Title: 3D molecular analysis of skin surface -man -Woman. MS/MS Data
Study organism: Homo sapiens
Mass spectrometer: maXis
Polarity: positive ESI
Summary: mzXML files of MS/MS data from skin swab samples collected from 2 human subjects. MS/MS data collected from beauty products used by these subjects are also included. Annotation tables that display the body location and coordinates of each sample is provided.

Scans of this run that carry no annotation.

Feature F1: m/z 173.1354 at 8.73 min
161.1162 = 100
160.1201 = 75

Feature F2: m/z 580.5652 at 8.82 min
577.3867 = 100
575.0992 = 78
507.3471 = 71
507.8371 = 71
568.8557 = 68
337.1972 = 67
513.9717 = 67
542.8956 = 62
308.8865 = 61
226.9431 = 60
242.9222 = 59
311.0164 = 56
577.8953 = 56
229.1005 = 55
206.2593 = 54
458.2522 = 52
245.1291 = 51
318.8733 = 51
578.6549 = 51
375.9361 = 50
430.9050 = 49
514.8744 = 48
517.2972 = 48
86.9086 = 46
271.0686 = 46
551.8524 = 46
325.1468 = 45
357.2054 = 45

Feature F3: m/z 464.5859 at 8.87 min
447.4030 = 100
448.4048 = 66
313.3096 = 34
175.1280 = 34
233.1658 = 31
113.1261 = 31
449.4430 = 27
277.9418 = 25
156.1517 = 24
193.1376 = 24
372.9208 = 23
448.4522 = 23
311.9572 = 22
261.9182 = 21
391.1993 = 21
437.1723 = 21
449.3921 = 21
251.1846 = 20
369.9296 = 20
127.1371 = 20
413.2698 = 20
175.1465 = 19
191.1187 = 19
255.2695 = 19
331.6621 = 19
270.9732 = 19
104.9839 = 18
203.7973 = 18

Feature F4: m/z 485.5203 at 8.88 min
265.9622 = 100
335.0735 = 83
321.1046 = 80
368.8091 = 76
216.9241 = 75
226.9420 = 75
129.9866 = 73
435.4848 = 71
398.7722 = 70
443.2550 = 68
483.2373 = 66
483.3597 = 66
149.1310 = 63
282.9668 = 61
482.9617 = 61
482.2580 = 58
372.9016 = 51
455.4616 = 49
371.9262 = 47
474.9535 = 47
352.9081 = 46
243.9308 = 44
309.9922 = 34
479.9928 = 32
166.9444 = 31
443.8082 = 29
483.1498 = 24

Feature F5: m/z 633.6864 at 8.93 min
430.9098 = 100
362.9304 = 94
226.9520 = 81
199.0982 = 66
617.4024 = 55
575.3998 = 53
151.0375 = 50
464.9297 = 49
380.0095 = 45
456.6690 = 40
428.8875 = 39
630.0544 = 38
171.0627 = 37
453.3668 = 37
630.8888 = 37
130.0163 = 36
311.3023 = 36
332.9503 = 36
447.2612 = 36
354.3605 = 34
267.9783 = 34
310.3045 = 34
502.8809 = 34
158.9643 = 33
585.7654 = 33
139.0273 = 32
240.2623 = 32
283.2652 = 31

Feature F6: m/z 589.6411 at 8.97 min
586.8708 = 100
226.9515 = 82
587.3943 = 72
587.4215 = 66
369.2138 = 62
587.5544 = 57
521.2860 = 54
265.0151 = 52
542.6390 = 52
566.9242 = 52
451.9093 = 51
244.9197 = 49
586.3611 = 47
173.0786 = 46
386.0680 = 46
204.9918 = 45
555.3715 = 44
480.4456 = 43
587.1854 = 43
561.6115 = 42
450.9665 = 41
527.4052 = 41
456.8506 = 39
291.8855 = 38
587.3107 = 38
444.3149 = 37
385.8842 = 34
474.8878 = 32

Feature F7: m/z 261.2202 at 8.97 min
216.9413 = 100
259.1333 = 94
95.0953 = 90
128.9517 = 86
193.9540 = 80
259.0756 = 78
159.1219 = 69
259.1079 = 69
192.0439 = 53

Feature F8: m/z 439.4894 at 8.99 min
437.2337 = 100
134.0144 = 39
406.2068 = 37
149.9873 = 33
87.9391 = 31
306.7943 = 28
436.8969 = 28
433.8038 = 26
235.9843 = 25
286.9364 = 25
310.0020 = 25
382.3080 = 25
315.1770 = 19
300.2011 = 19
328.2242 = 10
435.0273 = 7

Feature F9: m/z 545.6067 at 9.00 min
542.8544 = 100
270.9751 = 76
135.0044 = 56
273.9121 = 52
542.8914 = 51
543.8770 = 45
243.7874 = 44
503.2585 = 42
514.8049 = 41
201.0424 = 40
310.9016 = 40
509.3565 = 40
237.8956 = 39
342.2020 = 39
529.3670 = 37
341.1133 = 36
387.9584 = 35
543.2646 = 35
339.9640 = 34
438.2455 = 33
526.2676 = 33
406.9626 = 32
407.1594 = 32
408.3648 = 32
448.2954 = 32
436.4436 = 31
525.6241 = 31
371.2350 = 30

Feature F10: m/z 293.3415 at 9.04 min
160.1302 = 100
158.9577 = 25
161.1340 = 23
90.9747 = 18
291.1244 = 16
157.0504 = 15
162.1304 = 15
148.1797 = 14
274.2186 = 14
140.1021 = 13
92.8653 = 13
156.1216 = 13
184.8925 = 12
156.9805 = 12
226.9519 = 11
164.0974 = 6
161.0958 = 5

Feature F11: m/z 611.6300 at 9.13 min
609.8928 = 100
609.3861 = 70
474.9423 = 36
200.9525 = 26
518.0480 = 24
313.9495 = 22
231.0952 = 20
527.4378 = 20
583.3495 = 20
604.4326 = 20
608.4359 = 20
457.3021 = 18
447.8751 = 18
472.9135 = 18
563.8685 = 18
135.0255 = 17
158.9615 = 17
226.9493 = 17
274.9312 = 17
315.9128 = 17
540.9008 = 17
608.5096 = 16
609.9456 = 16
430.9111 = 16
566.8207 = 16
609.2117 = 16
283.2748 = 15
338.9602 = 15

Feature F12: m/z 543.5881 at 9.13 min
270.9782 = 100
406.9474 = 68
436.8104 = 44
174.9306 = 32
106.9482 = 32
521.2640 = 32
200.0396 = 30
485.2865 = 30
135.0007 = 28
447.9509 = 28
268.9625 = 26
337.9206 = 26
341.8972 = 26
389.8505 = 26
525.4382 = 26
407.1120 = 25
243.9339 = 24
336.8351 = 24
360.2462 = 24
540.3616 = 24
200.9469 = 23
229.0549 = 23
226.9458 = 21
471.1537 = 21
429.9342 = 21
504.4341 = 21
271.9764 = 19
477.2763 = 17

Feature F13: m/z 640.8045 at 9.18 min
283.2615 = 100
638.6108 = 98
311.2905 = 61
255.2338 = 30
638.4059 = 28
606.3851 = 26
401.9280 = 24
447.8997 = 22
638.9290 = 22
271.9826 = 21
430.9078 = 21
154.0945 = 20
283.2007 = 20
553.3043 = 19
637.4633 = 19
248.0780 = 18
371.1010 = 18
609.8788 = 18
624.5258 = 18
309.2844 = 17
380.9166 = 17
111.1116 = 17
132.9845 = 17
284.2701 = 17
288.9996 = 16
244.1386 = 16
243.9397 = 15
300.9947 = 15

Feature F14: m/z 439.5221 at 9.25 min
437.2326 = 100
150.0146 = 39
369.1764 = 37
437.4349 = 35
350.3563 = 33
242.2774 = 31
281.2026 = 28
373.0633 = 28
370.2668 = 28
275.2384 = 26
304.9716 = 26
362.9482 = 26
386.6908 = 26
369.0885 = 24
436.3120 = 23
238.9625 = 22
212.0954 = 22
268.9628 = 21
339.1144 = 20
427.6644 = 20
372.1031 = 19
405.3318 = 19
273.0607 = 19
388.3163 = 19
303.8225 = 18
373.1325 = 18
423.1090 = 17

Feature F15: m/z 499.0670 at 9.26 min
226.9480 = 100
497.2374 = 24
362.9265 = 22
495.8065 = 19
135.0002 = 16
496.8039 = 16
497.3798 = 16
420.0245 = 16
226.9970 = 16
76.9756 = 15
225.1212 = 15
370.4353 = 15
227.9753 = 13
430.9029 = 13
134.0862 = 13
340.3467 = 12
496.3295 = 12
495.5841 = 12
158.9617 = 11
228.9588 = 11
265.9657 = 10
362.7473 = 10
433.2003 = 10
90.9731 = 9
252.8780 = 9
227.0569 = 8
496.5910 = 7
298.0168 = 6

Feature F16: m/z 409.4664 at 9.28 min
135.0010 = 100
270.9825 = 99
370.9746 = 73
294.9565 = 56
394.3259 = 54
338.3299 = 50
118.0720 = 49
271.9746 = 46
363.2279 = 45
342.9969 = 43
303.1459 = 42
362.9662 = 40
376.4174 = 40
407.2359 = 37
288.9659 = 36
340.9445 = 33
136.9443 = 29
343.9233 = 24
230.9225 = 12

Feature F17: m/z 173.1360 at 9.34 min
159.0940 = 100
160.9576 = 71
141.0005 = 29

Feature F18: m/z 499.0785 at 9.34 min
362.9204 = 100
226.9481 = 69
430.9229 = 46
458.3605 = 26
457.3475 = 24
497.3661 = 19
497.2322 = 16
459.3310 = 14
496.8275 = 14
457.4012 = 14
295.2311 = 13
245.1355 = 13
158.9634 = 12
496.5808 = 12
404.9078 = 12
455.3183 = 11
432.9152 = 10
433.9177 = 10
233.0905 = 10
496.5499 = 10
227.9486 = 10
230.9295 = 10
365.9229 = 10
451.3993 = 10
469.2564 = 9
497.2748 = 9
120.9640 = 9
456.3209 = 9

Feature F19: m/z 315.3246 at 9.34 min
255.7850 = 100
277.1436 = 82
186.1254 = 75
201.1872 = 73
257.1681 = 67
258.8652 = 63
249.9221 = 62
136.0126 = 60
109.0370 = 53
194.0490 = 52
253.0745 = 45

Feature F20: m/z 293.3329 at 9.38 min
160.1319 = 100
158.9598 = 52
160.0894 = 30
90.8588 = 28
227.9503 = 25
226.9570 = 23
253.9474 = 20
100.0896 = 20
249.0626 = 19
289.3138 = 19
291.1137 = 18
142.1201 = 17
288.2520 = 16
159.9610 = 13
273.2208 = 13
161.1284 = 13
162.0060 = 5

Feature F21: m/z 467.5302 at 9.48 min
465.3133 = 100
413.8165 = 93
375.9745 = 81
199.0560 = 79
314.8107 = 75
315.0120 = 75
355.3611 = 74
465.1767 = 74
226.9506 = 68
381.2012 = 68
350.9301 = 67
339.8257 = 65
332.9465 = 61
373.1979 = 61
281.0057 = 60
278.8185 = 58
193.7689 = 56
211.1777 = 56
265.9593 = 56
465.1227 = 54
465.2214 = 47
266.7191 = 39
220.0744 = 35
383.1111 = 33
384.0385 = 32

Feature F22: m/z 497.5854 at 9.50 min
494.5632 = 100
226.9520 = 73
495.5713 = 71
242.2803 = 14
299.3474 = 14
141.8236 = 13
313.2660 = 10
495.4163 = 10
268.2964 = 10
494.2737 = 9
270.3191 = 9
159.0042 = 9
243.9371 = 9
339.1288 = 9
423.1742 = 9
271.3108 = 9
271.3337 = 8
409.9998 = 8
495.6599 = 8
137.0912 = 8
494.7566 = 8
495.3192 = 8
294.9399 = 7
90.9825 = 7
321.3793 = 7
479.4917 = 7
135.0001 = 7
294.7862 = 7

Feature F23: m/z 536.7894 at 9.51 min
284.3317 = 100
226.9518 = 95
299.3509 = 85
469.4235 = 76
533.3311 = 65
298.3421 = 62
135.0001 = 60
462.0847 = 57
534.2735 = 56
129.9843 = 55
282.3222 = 52
534.3471 = 51
209.0432 = 48
287.9593 = 47
402.4403 = 45
273.0539 = 44
300.9573 = 44
533.0095 = 43
265.9655 = 41
283.3151 = 40
271.3239 = 39
312.8506 = 39
314.9870 = 38
427.3185 = 38
283.0807 = 37
312.3545 = 37
438.7756 = 36
535.2536 = 36

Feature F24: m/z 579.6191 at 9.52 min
271.0003 = 100
226.9499 = 82
550.6961 = 79
267.1667 = 76
106.0567 = 75
561.7852 = 72
362.9241 = 69
577.9874 = 69
515.3961 = 68
446.8807 = 65
137.0745 = 63
463.7873 = 62
538.0269 = 60
576.8661 = 60
464.9149 = 59
576.3764 = 59
375.0053 = 54
483.2249 = 54
545.3115 = 54
577.2748 = 54
520.3271 = 53
164.9193 = 51
184.8870 = 51
325.1634 = 51
378.9265 = 50
301.0289 = 49
449.1803 = 49
513.4329 = 49

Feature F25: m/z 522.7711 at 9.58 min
521.2567 = 100
298.3448 = 95
270.3131 = 89
387.1593 = 61
271.3331 = 57
243.7532 = 55
363.7436 = 55
492.6686 = 54
115.1347 = 51
432.7683 = 51
227.9206 = 49
322.8606 = 49
268.2946 = 48
518.9985 = 48
212.1584 = 47
392.1790 = 46
504.0132 = 43
520.6680 = 43
341.0067 = 41
390.7972 = 41
485.7766 = 41
253.7671 = 40
455.9576 = 40
521.1890 = 39
345.7003 = 37
454.8790 = 37
313.3815 = 36
316.9989 = 36

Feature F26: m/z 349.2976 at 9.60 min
304.2557 = 100
239.8456 = 81
347.1711 = 81
242.7418 = 70
316.8363 = 70
347.1319 = 70
305.0093 = 60

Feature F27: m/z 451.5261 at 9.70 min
381.3014 = 100
261.9503 = 73
409.4398 = 62
171.0208 = 54
419.2454 = 53
263.0302 = 51
449.2657 = 50
315.0150 = 49
381.3366 = 46
226.9443 = 44
303.7632 = 41
449.1729 = 40
240.2589 = 35
382.3203 = 35
314.8632 = 32
227.8819 = 24
392.2073 = 23
448.9537 = 22
318.0667 = 15

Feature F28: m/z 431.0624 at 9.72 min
226.9486 = 100
158.9580 = 30
362.9226 = 29
429.3189 = 24
273.0568 = 12
140.9598 = 12
294.9341 = 10
81.1113 = 10
428.2884 = 10
310.8998 = 9
295.9518 = 9
422.6743 = 9
157.8344 = 9
227.9418 = 8
312.3048 = 8
311.2999 = 8
159.9689 = 8
363.0156 = 8
298.9684 = 8
182.8905 = 7
394.3180 = 7
185.1200 = 7
429.1708 = 7
262.8203 = 7
389.2060 = 7
383.0634 = 6
228.9493 = 6
364.8718 = 6

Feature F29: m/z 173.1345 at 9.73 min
167.0084 = 100
92.0197 = 84
135.0022 = 84
155.0148 = 81
156.1366 = 75
113.0730 = 72
161.0984 = 70
146.0583 = 68
158.0945 = 68
125.8501 = 63
129.9433 = 61
129.8571 = 60
142.8394 = 58

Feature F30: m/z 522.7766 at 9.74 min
298.3465 = 100
270.3135 = 62
299.3579 = 54
453.4241 = 44
271.3361 = 42
520.5948 = 40
296.3465 = 36
178.9958 = 35
501.4696 = 34
200.9801 = 33
318.8577 = 33
476.9315 = 32
226.9444 = 32
459.0598 = 32
337.1775 = 30
521.2307 = 30
268.2980 = 29
414.1670 = 28
158.9586 = 27
411.9186 = 25
511.8965 = 25
519.8521 = 25
521.2627 = 24
318.9962 = 22
357.9902 = 22
364.1076 = 22
334.8358 = 22
373.3117 = 22

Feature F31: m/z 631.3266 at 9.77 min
362.9270 = 100
226.9490 = 50
629.3533 = 38
430.9068 = 32
629.4767 = 31
498.9099 = 26
521.9728 = 24
628.4112 = 24
594.6639 = 23
629.2545 = 22
629.2944 = 21
629.4192 = 21
486.0844 = 21
628.4661 = 21
359.0273 = 20
429.2743 = 20
250.8786 = 20
294.2806 = 20
556.8924 = 20
136.0399 = 19
299.1339 = 19
561.5225 = 19
369.2027 = 19
90.9711 = 18
405.1261 = 18
491.9421 = 18
516.9479 = 18
294.9346 = 18

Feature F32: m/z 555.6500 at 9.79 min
129.9870 = 100
338.1887 = 98
389.2077 = 94
492.7374 = 89
362.9255 = 87
216.1254 = 83
552.6546 = 79
226.9584 = 77
264.9288 = 77
227.9487 = 72
265.9727 = 72
466.3603 = 72
480.3168 = 72
167.9181 = 70
216.9112 = 70
552.3714 = 70
354.8744 = 68
504.0693 = 68
200.1050 = 66
420.9597 = 66
218.0809 = 62
552.4142 = 62
430.9098 = 60
549.2573 = 58
553.2189 = 57
422.9175 = 55
488.7790 = 55
430.3482 = 51

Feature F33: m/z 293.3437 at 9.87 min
160.1319 = 100
158.9620 = 27
273.2148 = 22
226.9565 = 20
160.9778 = 16
100.0742 = 14
120.1245 = 12
177.1142 = 12
94.0410 = 11
160.1608 = 10
200.0457 = 10
107.0658 = 10
291.1222 = 10
291.1527 = 9
108.0957 = 9
161.1331 = 8
275.2421 = 8
291.2376 = 7
169.9430 = 7
227.2371 = 5

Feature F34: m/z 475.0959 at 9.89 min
270.9753 = 100
134.9997 = 29
336.9281 = 26
406.9448 = 25
338.9709 = 24
473.3568 = 23
226.9575 = 23
266.7771 = 23
381.8417 = 22
312.7024 = 20
261.9920 = 17
269.9945 = 17
200.9608 = 17
272.9845 = 17
275.1059 = 16
441.2627 = 16
237.0464 = 16
472.2942 = 16
472.3591 = 13
271.0123 = 13
472.7570 = 13
471.7365 = 13
473.1850 = 13
158.9539 = 12
200.8592 = 12
473.3099 = 12
154.1761 = 11
295.9896 = 10

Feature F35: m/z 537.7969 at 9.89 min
284.3275 = 100
336.9214 = 40
265.9550 = 34
448.7805 = 23
129.9819 = 22
329.2347 = 21
270.9762 = 21
299.3505 = 21
298.3533 = 20
169.9840 = 20
296.3423 = 20
176.1695 = 19
226.9457 = 18
469.4359 = 18
534.3832 = 18
535.7641 = 18
259.1173 = 17
268.9590 = 17
270.3281 = 17
132.9845 = 16
362.9588 = 16
530.0957 = 16
536.1834 = 16
405.9842 = 15
535.2484 = 15
266.9624 = 15
458.9457 = 14
535.3174 = 14

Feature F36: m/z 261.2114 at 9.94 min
259.0803 = 100
227.8151 = 42
259.1038 = 42
158.0916 = 36
259.1487 = 31
198.2082 = 28
233.1133 = 26

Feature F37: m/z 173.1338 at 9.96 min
125.1323 = 100
163.0795 = 80
158.1145 = 69
156.0396 = 19

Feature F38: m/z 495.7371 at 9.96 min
226.9491 = 100
270.3118 = 41
362.9218 = 23
430.9224 = 21
271.3161 = 21
434.4716 = 17
294.2189 = 17
493.8348 = 15
322.8823 = 14
486.2507 = 14
320.9045 = 14
471.1100 = 14
90.9710 = 13
227.9508 = 13
303.2429 = 13
242.2824 = 12
459.8454 = 12
135.0716 = 12
197.1316 = 12
336.9406 = 12
128.9540 = 12
212.2369 = 12
286.0004 = 11
298.3495 = 11
455.2996 = 11
487.7129 = 11
493.9639 = 11
493.2328 = 11

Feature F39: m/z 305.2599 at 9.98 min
303.1002 = 100
147.1115 = 70
205.0208 = 68
266.0631 = 57
153.8455 = 52
303.1423 = 51
97.0811 = 48
261.8927 = 48
278.7986 = 40
282.3181 = 19
